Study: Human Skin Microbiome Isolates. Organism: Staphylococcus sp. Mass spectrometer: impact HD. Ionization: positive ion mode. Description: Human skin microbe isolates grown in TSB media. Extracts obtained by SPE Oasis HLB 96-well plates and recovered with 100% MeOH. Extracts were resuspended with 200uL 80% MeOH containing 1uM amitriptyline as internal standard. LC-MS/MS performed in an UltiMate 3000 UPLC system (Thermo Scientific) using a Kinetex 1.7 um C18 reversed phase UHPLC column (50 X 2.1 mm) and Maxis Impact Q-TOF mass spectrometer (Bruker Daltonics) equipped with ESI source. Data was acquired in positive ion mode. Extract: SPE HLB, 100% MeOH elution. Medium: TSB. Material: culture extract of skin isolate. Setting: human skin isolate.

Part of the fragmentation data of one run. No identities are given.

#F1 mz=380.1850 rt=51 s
Ion m/z	intensity
70.0283	3.06
83.0275	3.20
84.0112	6.41
84.0486	2.65
86.0637	10.66
95.0281	3.23
110.0417	84.62
111.0450	7.00
115.0589	2.18
120.0517	3.79
129.0391	2.47
129.0750	6.92
136.0491	7.81
146.0353	2.86
155.0575	2.05
156.0527	100.00
157.0556	9.61
188.0504	5.76
197.1093	14.90
198.1103	2.55
251.1319	2.13
269.1461	3.64
380.1848	17.55

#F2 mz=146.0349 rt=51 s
Ion m/z	intensity
65.0019	2.24
89.0051	5.62
90.0132	6.24
91.0217	100.00
92.0248	5.06
103.0238	6.84
111.9928	3.45
112.9995	4.36
115.0252	21.96
116.0280	6.07
117.0291	82.13
118.0363	59.03
119.0393	5.21
126.0170	2.69
127.0258	2.95
128.0225	6.70
142.0396	6.62
143.0468	32.89
144.0547	34.30

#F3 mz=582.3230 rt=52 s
Ion m/z	intensity
70.0291	4.50
84.0475	8.09
129.0386	4.75
129.0751	100.00
130.0779	8.29
155.0571	2.45
169.1123	2.23
171.0544	3.61
187.0871	2.38
188.0503	4.19
195.0558	2.51
195.0910	2.23
212.0850	3.95
212.1223	3.39
215.1210	46.44
216.1230	6.24
226.1028	2.46
226.1373	2.52
239.1347	3.25
240.0823	5.69
240.1172	19.76
241.1201	3.41
244.1135	3.01
254.1357	2.25
269.1454	2.63
343.2246	6.98
351.1575	8.69
352.1588	2.22
368.1838	8.12
380.1840	3.71
414.2261	3.00
465.2415	6.99
466.2429	2.94
564.3120	2.24
565.2994	2.79
582.3221	45.87

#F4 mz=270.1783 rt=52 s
Ion m/z	intensity
85.0062	2.30
86.0633	5.01
98.0286	27.59
110.0308	4.86
113.0781	7.68
138.1019	12.47
141.0766	13.53
165.1153	2.29
166.0998	14.03
182.1436	2.39
183.1280	78.71
184.1312	7.50
211.1254	100.00
212.1283	8.94
253.1497	6.17
270.1782	15.92

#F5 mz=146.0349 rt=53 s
Ion m/z	intensity
65.0044	2.28
89.0057	6.16
90.0136	7.43
91.0217	100.00
92.0256	5.12
102.0154	2.64
103.0240	4.02
104.0201	2.12
112.9999	4.88
115.0250	24.89
116.0309	12.08
117.0286	85.64
118.0365	57.62
119.0393	5.58
127.0273	5.70
128.0228	4.55
134.0334	2.00
142.0395	7.14
143.0467	33.79
144.0551	36.94
146.0352	6.04

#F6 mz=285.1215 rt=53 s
Ion m/z	intensity
70.0288	3.92
82.0183	7.03
83.0263	5.67
84.0470	3.13
86.0626	2.24
91.0220	2.87
93.0123	3.63
95.0289	2.22
103.0238	4.73
105.0387	2.66
110.0415	100.00
111.0439	4.38
120.0523	40.67
121.0553	3.30
129.0753	3.23
130.0375	4.88
130.9750	5.92
136.0476	2.45
148.9870	3.75
166.0381	9.48
187.0653	2.30
188.0493	2.42
191.0027	2.22
195.0702	3.44
212.0997	38.62
213.1028	5.16
224.1013	3.34
240.0959	3.63
257.1234	11.94
267.1097	3.03
268.0936	6.35
285.1218	22.91

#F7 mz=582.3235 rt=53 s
Ion m/z	intensity
70.0285	2.34
84.0474	6.68
129.0383	4.89
129.0751	100.00
130.0778	7.77
155.0580	3.22
171.0542	2.66
188.0501	3.32
189.0660	2.22
195.0578	2.49
195.0922	2.51
212.0847	3.50
212.1196	4.44
215.1207	41.38
216.1240	6.71
222.1062	2.02
226.1370	2.26
239.1344	2.40
240.0810	5.19
240.1178	20.01
241.1212	3.36
254.1352	2.51
343.2245	7.98
351.1581	7.71
352.1581	2.30
368.1858	7.28
380.1818	2.32
414.2272	2.75
465.2404	5.97
466.2395	2.73
483.2531	2.38
564.3103	2.40
565.2999	2.54
582.3231	50.20

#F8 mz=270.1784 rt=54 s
Ion m/z	intensity
70.0293	2.01
85.0064	2.24
86.0631	6.74
98.0286	28.05
110.0309	4.46
113.0778	8.18
138.1020	12.26
141.0766	15.67
165.1162	2.39
166.0996	14.28
182.1440	2.13
183.1281	76.17
184.1312	7.25
210.1413	2.25
211.1255	100.00
212.1290	6.71
253.1512	5.21
270.1778	15.15

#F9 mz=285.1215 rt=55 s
Ion m/z	intensity
70.0293	4.31
81.0105	3.03
82.0184	7.16
83.0262	8.83
84.0466	3.20
86.0630	2.41
91.0218	2.04
93.0127	5.74
95.0284	2.49
103.0239	3.33
110.0416	100.00
111.0446	6.00
120.0265	2.13
120.0525	40.31
121.0568	3.14
129.0758	4.47
130.0378	4.12
130.9751	5.82
133.0378	2.36
136.0502	3.17
138.0389	2.57
146.0346	2.57
148.9875	4.37
166.0389	10.05
187.0669	3.76
191.0022	2.19
195.0711	2.52
212.0993	41.70
213.1031	3.80
224.1012	4.50
257.1251	13.32
267.1092	2.36
268.0929	6.90
285.1213	27.56

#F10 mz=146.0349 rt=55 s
Ion m/z	intensity
89.0056	7.48
90.0143	5.21
91.0216	100.00
92.0262	4.22
111.9922	3.04
112.9993	9.14
115.0256	22.73
116.0221	3.67
117.0289	87.26
118.0366	66.26
119.0400	5.68
127.0277	3.29
128.0262	5.72
129.0296	2.42
142.0394	6.20
143.0473	41.33
144.0550	40.45
146.0362	4.85

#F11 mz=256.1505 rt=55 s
Ion m/z	intensity
70.0292	64.01
84.0473	31.52
86.0628	9.99
98.0289	4.78
98.9445	3.89
105.0391	6.09
110.0404	9.75
112.0576	3.52
115.0575	3.72
120.0516	5.99
125.0437	3.33
127.0592	60.79
128.0631	3.81
129.0751	34.79
130.0591	41.33
130.9740	5.10
134.0709	4.87
136.0494	4.94
147.0878	59.42
148.0907	4.61
149.0820	3.96
155.0566	29.54
156.0565	4.45
167.0952	5.00
183.1286	39.26
184.1299	4.26
195.0928	18.26
209.1097	9.72
211.1253	6.90
221.1090	3.45
226.1372	14.22
227.1220	4.28
236.1115	4.12
239.1225	5.41
244.1496	100.00
245.1516	12.06

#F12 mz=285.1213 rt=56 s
Ion m/z	intensity
70.0290	4.13
81.0106	2.34
82.0184	5.37
83.0268	7.35
84.0465	3.65
93.0122	4.63
95.0292	2.50
103.0231	3.13
110.0415	100.00
111.0452	6.18
120.0527	36.23
121.0560	3.26
129.0761	2.62
130.0389	4.52
130.9745	5.58
136.0494	2.01
148.9882	3.24
159.0678	2.01
166.0378	11.47
167.0004	2.07
187.0661	2.74
191.0034	2.60
212.1002	38.79
213.1021	4.41
224.1003	3.14
240.0979	2.56
257.1243	12.49
267.1079	2.65
268.0929	8.75
285.1214	28.08

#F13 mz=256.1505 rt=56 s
Ion m/z	intensity
70.0292	58.64
71.0326	3.42
84.0470	33.54
86.0636	8.72
105.0397	7.42
110.0408	9.05
115.0574	3.53
120.0531	6.23
125.0441	4.76
127.0594	64.79
128.0633	3.95
129.0753	41.19
130.0380	3.24
130.0592	35.55
130.9753	3.22
134.0694	3.91
141.0761	3.38
147.0874	59.62
148.0890	3.20
148.9878	3.44
149.0842	3.37
155.0573	25.07
156.0561	3.11
167.0950	3.69
183.1279	39.50
184.1312	3.42
191.0969	3.33
195.0930	17.98
209.1093	11.60
210.1130	3.11
211.1242	4.45
226.1371	18.80
227.1244	5.14
244.1490	100.00
245.1522	9.27
254.1429	4.52

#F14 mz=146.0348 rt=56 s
Ion m/z	intensity
65.0032	2.59
89.0058	7.54
90.0150	9.53
91.0219	100.00
92.0254	6.41
103.0230	5.89
111.9918	2.52
112.9992	4.74
115.0248	22.80
116.0281	7.09
117.0289	82.13
118.0365	67.92
119.0399	3.72
127.0261	5.34
128.0238	2.59
140.0217	2.20
142.0398	7.86
143.0474	27.34
144.0541	36.69
146.0345	2.82

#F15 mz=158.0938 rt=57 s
Ion m/z	intensity
70.0300	9.38
81.0350	4.68
82.0303	7.72
86.0266	8.84
86.9420	3.52
87.0345	15.28
92.9878	20.02
96.0505	3.35
98.0276	4.24
98.0651	23.68
98.9448	3.76
102.0157	4.00
103.0226	10.57
104.0194	3.42
105.0402	7.72
106.0340	3.08
110.0293	4.54
111.9977	6.06
112.9624	4.00
115.0255	46.51
116.0227	9.66
116.9587	3.49
117.0283	61.13
118.0322	7.86
122.0677	4.24
128.0206	4.54
130.0385	100.00
131.0441	18.02
132.0538	46.68
133.0556	4.57
140.0229	17.61
140.0829	7.01
141.0317	3.05
142.0390	28.34
143.0463	17.85
148.9866	4.40

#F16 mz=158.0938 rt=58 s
Ion m/z	intensity
70.0297	5.56
72.9022	3.73
81.0343	6.68
82.0319	12.40
82.9471	9.20
83.9814	7.58
86.0269	15.56
87.0345	23.27
90.0130	4.82
91.0227	4.79
92.9878	17.71
98.0283	3.45
98.0647	23.83
98.9433	3.95
103.0237	4.29
105.0399	4.88
106.0343	4.85
111.9995	7.89
112.9592	3.63
115.0253	36.65
116.0256	10.97
117.0290	60.01
118.0333	7.21
122.0679	4.60
130.0382	100.00
130.9746	5.25
131.0429	12.87
132.0536	45.80
133.0571	3.48
140.0244	6.12
141.0337	4.44
142.0394	13.85
143.0466	18.36
144.0542	13.13
148.9859	4.91
158.0943	5.40

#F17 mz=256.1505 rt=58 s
Ion m/z	intensity
70.0292	67.97
71.0328	3.43
84.0109	3.91
84.0471	34.89
86.0630	10.48
105.0381	4.96
110.0412	8.40
115.0580	4.90
116.0416	4.06
120.0527	9.83
125.0430	4.10
127.0593	57.13
129.0754	34.35
130.0593	47.80
130.9750	6.59
132.0190	3.28
134.0685	7.01
135.0688	3.12
136.0496	3.75
147.0873	65.43
148.9879	4.23
155.0572	22.90
156.0576	3.61
167.0936	5.46
171.0905	3.44
183.1280	37.23
195.0918	18.82
203.1018	3.78
209.1100	5.35
211.1249	12.12
221.1120	3.09
226.1367	19.84
227.1219	6.23
239.1225	3.37
244.1489	100.00
245.1525	10.82

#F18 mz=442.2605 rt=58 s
Ion m/z	intensity
70.0290	20.97
86.0630	13.81
115.0577	2.99
116.0422	2.61
127.0593	3.16
129.0748	4.53
130.0224	8.15
133.0345	12.02
146.0349	8.98
147.0515	27.03
148.0534	2.04
155.0574	3.29
169.1109	6.33
173.1062	13.85
183.1287	2.34
185.1438	11.66
187.0858	2.13
188.0498	28.61
189.0540	2.33
190.1009	2.03
197.1082	6.82
205.0779	4.40
213.0682	21.70
213.1050	2.61
213.1395	2.47
225.1052	3.07
226.1009	2.23
227.0863	7.90
230.0963	100.00
231.0985	13.70
236.1115	2.08
244.1130	58.64
245.1159	4.92

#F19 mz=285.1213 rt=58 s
Ion m/z	intensity
70.0288	5.72
81.0101	2.25
82.0186	5.63
83.0264	6.05
84.0474	5.75
86.0636	3.78
91.0219	2.90
93.0130	4.11
95.0279	2.26
103.0231	2.34
110.0415	100.00
111.0452	5.15
120.0526	35.86
121.0119	2.38
121.0558	2.71
127.0594	2.21
129.0742	3.39
130.0372	4.45
130.9752	7.44
138.0391	2.19
141.0778	2.29
146.0342	2.07
148.9880	4.79
166.0380	9.51
166.9989	2.16
187.0667	2.16
191.0022	2.86
195.0701	3.23
212.0991	36.06
213.1026	3.08
224.1004	3.82
240.0955	2.16
257.1239	8.95
268.0931	5.66
285.1210	22.73

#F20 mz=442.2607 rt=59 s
Ion m/z	intensity
70.0290	24.78
84.0108	2.11
86.0630	19.53
110.0422	2.55
115.0575	3.48
116.0415	2.33
127.0583	3.99
129.0748	3.35
130.0232	10.55
133.0339	14.04
136.0490	2.23
146.0349	11.94
147.0513	33.18
148.0543	2.11
155.0576	4.78
159.0678	2.66
169.0757	2.27
169.1110	7.01
173.1064	15.95
183.1286	2.30
185.1437	12.20
187.0854	2.42
188.0499	32.45
189.0544	3.20
197.1089	6.58
205.0789	4.35
213.0687	26.05
213.1046	2.29
214.0708	2.81
225.1051	5.48
226.1013	2.76
227.0856	8.08
230.0961	100.00
231.0994	13.51
244.1130	55.86
245.1151	5.66

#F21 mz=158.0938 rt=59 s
Ion m/z	intensity
70.0283	8.18
72.0082	4.99
81.0349	5.08
82.0303	15.48
82.9449	4.94
83.9814	11.05
86.0271	24.58
87.0348	28.00
89.0060	5.18
89.9811	4.62
91.0212	10.26
92.9879	35.21
98.0660	25.20
98.9459	8.46
101.9944	4.81
103.0218	9.66
111.9996	8.73
112.9609	5.08
115.0246	47.36
116.0271	6.93
117.0288	73.68
118.0333	10.86
122.0674	5.22
128.0212	10.40
130.0386	100.00
130.9757	4.30
131.0436	12.99
132.0210	4.34
132.0545	36.50
141.0271	4.90
142.0394	17.29
143.0471	53.86
144.0562	80.81
148.9878	5.04
155.0354	7.44
158.0959	4.85

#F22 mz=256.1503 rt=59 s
Ion m/z	intensity
70.0290	73.73
71.0335	4.13
84.0470	37.89
86.0619	14.12
105.0401	5.22
110.0411	12.37
112.0566	3.69
115.0563	5.53
120.0532	10.08
125.0432	5.47
127.0589	65.38
128.0619	3.39
129.0753	41.55
130.0594	41.26
130.9740	5.81
134.0697	9.12
136.0490	6.08
147.0878	66.16
148.0897	6.62
149.0825	3.49
155.0571	28.54
156.0550	5.99
167.0933	4.92
171.0907	6.10
177.0142	3.63
183.1282	39.31
184.1333	3.41
195.0922	23.10
209.1078	8.53
211.1256	14.97
221.1098	5.07
226.1368	20.20
227.1207	4.72
239.1241	3.74
244.1496	100.00
245.1529	15.17

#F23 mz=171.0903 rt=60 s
Ion m/z	intensity
69.0326	9.33
70.0305	9.18
72.0450	10.55
85.0058	6.03
86.0641	31.42
96.0350	6.17
96.0469	6.03
98.0646	28.27
113.0044	6.10
114.0127	17.00
114.0615	18.23
115.0254	100.00
116.0272	18.51
123.0267	12.41
126.0652	11.62
130.0394	7.17
134.0319	8.11
138.0529	12.05
139.0190	8.39
140.0229	4.73
141.0331	5.95
142.0391	27.27
151.0632	7.68
171.0910	10.26

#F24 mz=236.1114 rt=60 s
Ion m/z	intensity
70.0294	2.96
84.0462	2.29
87.0348	3.16
91.0218	12.07
103.0238	14.83
104.0275	2.51
105.0400	5.65
107.0187	4.44
110.0414	3.08
117.0403	2.36
118.0369	20.26
119.0447	100.00
120.0519	50.83
121.0545	8.09
123.0636	2.37
130.0382	3.37
131.0583	7.59
132.0545	2.26
144.0542	3.89
146.0689	2.04
147.0663	2.78
155.0619	2.46
156.0557	5.11
157.0649	8.69
162.1040	2.99
172.0898	24.41
175.1008	4.11
190.1018	52.49
191.1029	4.11

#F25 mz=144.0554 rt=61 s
Ion m/z	intensity
77.0028	1.74
89.0055	6.58
90.0134	4.39
91.0213	34.47
95.0166	1.75
102.0156	2.99
103.0238	8.49
111.9921	3.41
113.0006	4.75
115.0251	76.88
116.0316	14.02
117.0295	60.90
118.0368	8.85
126.0167	3.64
127.0261	12.83
128.0238	12.06
129.0286	3.38
142.0392	22.92
144.0553	100.00

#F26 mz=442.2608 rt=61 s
Ion m/z	intensity
70.0291	22.39
86.0629	13.71
110.0418	2.28
115.0582	4.10
116.0417	3.66
127.0593	2.78
129.0745	5.84
130.0227	13.42
133.0338	14.09
146.0354	4.13
147.0514	47.92
148.0534	2.85
155.0577	4.90
169.1112	6.21
173.1064	23.50
183.1294	3.42
185.0706	2.26
185.1445	13.95
187.0865	2.37
188.0501	16.88
197.1090	6.77
201.1030	2.46
205.0772	2.67
212.1208	2.18
213.0680	24.58
213.1044	3.04
213.1382	2.33
214.0716	2.47
225.1062	2.55
226.1024	3.72
227.0853	13.11
230.0965	100.00
231.1001	14.01
244.1132	90.67
245.1153	7.73

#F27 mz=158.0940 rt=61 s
Ion m/z	intensity
70.0295	2.33
82.0306	3.02
82.9454	2.43
83.9808	3.02
86.0267	6.29
87.0344	7.12
91.0206	5.33
92.9880	13.56
98.0658	5.08
103.0233	4.95
111.9988	2.71
115.0257	20.80
116.0207	2.02
117.0397	17.40
127.0248	4.12
128.0229	6.41
129.0298	2.99
130.0373	29.52
130.9741	2.59
131.0444	2.14
132.0529	5.89
140.0808	2.42
142.0388	6.38
143.0474	40.53
144.0554	100.00
145.0393	3.23
148.9865	2.62
155.0358	5.15

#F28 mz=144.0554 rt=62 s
Ion m/z	intensity
77.0046	2.96
89.0059	5.56
90.0133	4.05
91.0220	29.14
102.0149	2.17
103.0237	10.81
104.0206	1.88
111.9908	2.03
112.9994	5.81
115.0251	92.57
116.0308	12.31
117.0295	62.30
118.0378	6.97
126.0150	2.72
127.0266	13.85
128.0238	10.46
129.0304	5.23
142.0390	16.82
144.0550	100.00

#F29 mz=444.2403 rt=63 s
Ion m/z	intensity
70.0290	25.76
84.0102	2.23
84.0476	2.82
86.0632	18.97
110.0413	2.39
115.0577	3.71
116.0426	3.13
129.0752	5.68
130.0231	16.04
133.0338	11.89
146.0361	2.93
147.0517	53.03
148.0550	5.22
155.0565	2.20
169.1117	5.28
171.0542	2.08
173.1064	28.17
174.1107	3.71
185.0713	2.05
185.1442	13.94
188.0499	9.01
197.1079	3.81
199.0870	2.36
201.1030	2.33
205.0770	2.33
211.1254	2.85
213.0688	27.05
226.1029	3.07
227.0851	12.01
228.0900	3.26
230.0965	91.21
231.0999	9.36
244.1132	100.00
245.1165	15.22
246.1201	2.41
329.1692	2.69

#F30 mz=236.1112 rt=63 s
Ion m/z	intensity
79.0204	2.32
87.0336	2.33
91.0218	13.82
103.0231	18.46
104.0279	2.42
105.0401	5.59
107.0205	3.17
110.0414	4.10
114.0128	3.46
117.0394	2.50
118.0367	19.19
119.0444	100.00
120.0522	51.27
121.0566	5.16
130.0387	4.65
131.0221	2.53
131.0583	5.46
132.0541	2.18
144.0556	4.13
156.0561	3.70
157.0648	8.73
162.0683	3.72
162.1051	2.49
172.0903	24.89
173.0937	3.19
175.0999	3.03
190.1027	61.38
191.1064	3.05

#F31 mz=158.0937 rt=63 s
Ion m/z	intensity
74.9745	2.49
82.0294	2.37
82.9452	2.20
83.9824	4.61
86.0269	2.21
87.0355	4.86
91.0222	8.25
92.9881	11.71
96.0482	2.28
98.0660	3.78
103.0249	4.35
111.9975	4.97
115.0256	27.69
116.0252	2.35
117.0400	15.45
118.0373	3.41
127.0264	6.33
128.0262	4.75
130.0385	18.57
132.0524	2.97
142.0391	6.07
143.0471	46.83
144.0556	100.00
145.0397	5.77
155.0363	7.06

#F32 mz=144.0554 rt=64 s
Ion m/z	intensity
77.0038	3.59
89.0050	3.94
90.0131	6.54
91.0218	31.91
103.0233	10.95
104.0206	4.43
111.9926	1.85
113.0005	4.97
115.0252	82.61
116.0311	16.01
117.0302	56.75
118.0375	8.94
126.0191	3.07
127.0269	13.81
128.0240	13.05
129.0271	3.76
142.0401	16.52
144.0553	100.00

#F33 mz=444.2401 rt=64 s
Ion m/z	intensity
70.0292	19.74
84.0475	2.68
86.0633	16.35
110.0411	2.40
115.0568	3.27
116.0421	2.82
129.0752	4.59
130.0228	18.29
133.0341	7.93
146.0366	2.20
147.0515	56.69
148.0551	3.18
155.0574	2.68
169.1119	4.77
173.1059	28.76
174.1099	3.23
183.1268	3.10
185.1440	7.39
188.0500	5.71
197.1084	3.88
201.1041	3.43
213.0682	19.38
225.1062	2.50
226.1026	2.70
227.0858	13.06
230.0965	63.28
231.0996	6.71
244.1131	100.00
245.1159	12.95
329.1720	2.46

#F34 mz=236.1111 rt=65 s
Ion m/z	intensity
70.0287	2.56
79.0196	3.48
91.0215	14.64
103.0234	20.15
104.0282	4.33
105.0393	5.78
107.0196	5.29
110.0415	3.67
114.0134	2.56
118.0366	25.95
119.0444	100.00
120.0520	45.02
121.0556	5.65
130.0382	2.97
131.0578	4.19
144.0553	6.55
156.0569	3.46
157.0646	6.71
172.0901	16.64
175.1019	2.91
190.1021	35.03
191.1056	2.55

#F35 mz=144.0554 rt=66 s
Ion m/z	intensity
65.0028	1.94
77.0037	4.80
89.0065	8.65
90.0135	6.64
91.0218	46.85
95.0184	3.25
102.0145	2.23
103.0232	11.71
104.0193	5.75
113.0000	4.42
115.0252	87.94
116.0308	17.42
117.0309	57.61
118.0360	13.67
126.0187	3.02
127.0268	15.86
128.0249	14.04
129.0278	5.14
134.0329	3.32
142.0398	22.85
144.0551	100.00

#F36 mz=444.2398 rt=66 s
Ion m/z	intensity
70.0289	18.77
84.0470	3.14
86.0631	12.07
110.0425	2.64
115.0572	3.20
116.0424	2.05
127.0598	2.21
129.0751	5.54
130.0229	14.23
133.0340	5.77
136.0475	2.12
141.0765	2.21
147.0515	52.29
148.0539	4.41
155.0575	2.09
169.1114	5.80
173.1062	30.22
174.1096	3.13
183.1278	3.91
185.1446	4.33
188.0498	5.09
197.1093	3.74
201.1020	3.59
211.1260	3.24
213.0685	11.16
225.1062	2.32
227.0853	16.61
228.0887	2.13
230.0962	43.73
231.1002	3.92
244.1128	100.00
245.1155	14.70
263.0922	2.61
329.1712	2.05

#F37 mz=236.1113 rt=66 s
Ion m/z	intensity
79.0195	4.43
87.0344	2.19
91.0219	10.74
103.0237	21.34
104.0247	2.91
105.0390	4.46
107.0192	4.41
110.0412	4.80
118.0364	22.25
119.0445	100.00
120.0521	47.49
121.0556	4.93
130.0373	5.68
131.0226	2.26
131.0578	5.06
144.0552	5.02
155.0602	2.14
156.0584	3.09
157.0634	8.72
162.0683	3.12
162.1043	3.25
172.0903	24.22
173.0918	2.86
175.0994	2.54
190.1020	64.01
191.1057	5.73

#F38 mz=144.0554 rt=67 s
Ion m/z	intensity
65.0015	2.16
77.0042	3.44
89.0053	5.46
90.0139	4.47
91.0217	36.11
92.0243	2.63
95.0172	2.98
103.0235	7.90
104.0201	4.90
105.0159	1.84
113.0002	4.76
115.0252	81.03
116.0299	15.57
117.0302	53.80
118.0358	7.92
126.0175	4.54
127.0264	10.36
128.0224	14.49
129.0298	5.65
142.0402	19.95
144.0550	100.00

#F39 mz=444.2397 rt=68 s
Ion m/z	intensity
70.0294	15.26
84.0464	4.46
86.0629	9.17
110.0412	3.33
115.0566	4.47
116.0418	2.07
120.0521	2.10
127.0589	2.56
129.0759	7.97
130.0233	16.22
133.0344	2.89
136.0508	2.23
143.0926	2.34
144.0573	2.27
147.0514	50.83
148.0541	4.56
155.0579	2.55
169.1117	7.86
173.1066	24.38
174.1088	2.77
183.1293	3.10
185.1448	2.91
188.0505	3.47
197.1086	6.24
199.0883	2.20
201.1060	2.06
211.1258	3.38
213.0680	5.64
226.1018	2.37
227.0858	13.76
230.0966	23.62
231.0964	2.02
244.1130	100.00
245.1155	12.65
246.1188	2.45
263.0901	4.07

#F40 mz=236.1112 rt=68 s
Ion m/z	intensity
70.0305	2.32
79.0202	2.78
84.0469	2.56
87.0337	2.37
91.0213	17.65
103.0233	22.13
104.0280	4.54
105.0401	5.96
107.0183	3.20
110.0409	3.73
113.0046	2.92
114.0132	3.89
115.0254	2.61
117.0407	2.85
118.0371	25.17
119.0443	100.00
120.0519	74.71
121.0551	9.71
123.0644	2.86
130.0385	3.57
131.0219	2.48
131.0577	5.91
143.0565	2.22
144.0557	7.48
146.0351	2.45
156.0571	3.52
157.0633	9.01
160.0504	2.95
162.0677	4.14
162.1036	3.89
170.0732	2.61
172.0904	23.25
173.0734	2.22
173.0926	3.38
190.1017	58.06
191.1051	3.93
